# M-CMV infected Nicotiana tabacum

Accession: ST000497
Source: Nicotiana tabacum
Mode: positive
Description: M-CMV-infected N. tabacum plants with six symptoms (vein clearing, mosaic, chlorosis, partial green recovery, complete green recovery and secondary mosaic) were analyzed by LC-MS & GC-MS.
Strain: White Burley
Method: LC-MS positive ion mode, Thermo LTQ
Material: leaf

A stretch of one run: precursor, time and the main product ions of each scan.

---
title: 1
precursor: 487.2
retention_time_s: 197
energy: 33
mz_values: [136.0, 137.0, 193.3, 224.3, 320.5, 329.1, 341.4, 368.6, 383.3, 391.6, 392.4, 396.9, 404.9, 405.9, 406.5, 428.9, 440.5, 464.7, 465.6, 466.5, 468.6, 469.5, 470.3, 471.8, 476.9, 477.9, 478.8, 480.0]
intensity_values: [17, 3, 3, 18, 3, 12, 3, 3, 3, 3, 13, 20, 14, 80, 57, 4, 4, 3, 11, 4, 3, 8, 7, 4, 24, 100, 10, 3]

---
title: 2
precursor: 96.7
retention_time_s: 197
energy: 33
mz_values: [69.1, 96.9]
intensity_values: [1, 100]

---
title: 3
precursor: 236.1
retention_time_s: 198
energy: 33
mz_values: [159.0, 217.9, 218.7]
intensity_values: [100, 2, 9]

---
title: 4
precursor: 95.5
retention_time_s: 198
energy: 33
mz_values: [66.9, 95.8]
intensity_values: [1, 100]

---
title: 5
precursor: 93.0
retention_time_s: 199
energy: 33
mz_values: [60.9, 64.8, 74.1, 93.0]
intensity_values: [4, 1, 1, 100]

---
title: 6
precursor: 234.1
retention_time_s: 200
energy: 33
mz_values: [217.0]
intensity_values: [100]

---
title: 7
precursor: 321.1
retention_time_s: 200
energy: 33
mz_values: [164.1, 182.1, 302.9]
intensity_values: [2, 100, 29]

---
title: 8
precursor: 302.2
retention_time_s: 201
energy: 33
mz_values: [145.0, 162.9, 180.0, 189.1, 231.2, 249.1, 267.2, 285.0]
intensity_values: [3, 9, 3, 2, 6, 5, 3, 100]

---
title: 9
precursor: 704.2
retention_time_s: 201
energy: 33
mz_values: [492.3, 524.3, 541.6, 542.3, 654.5, 686.1]
intensity_values: [3, 43, 2, 5, 5, 100]

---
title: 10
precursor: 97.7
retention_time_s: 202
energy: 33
mz_values: [54.9, 68.9, 97.9]
intensity_values: [1, 2, 100]

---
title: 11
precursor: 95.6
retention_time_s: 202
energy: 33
mz_values: [94.9, 96.0]
intensity_values: [71, 100]

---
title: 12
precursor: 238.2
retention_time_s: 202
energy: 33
mz_values: [104.9, 106.1, 134.1, 160.0]
intensity_values: [100, 8, 6, 4]
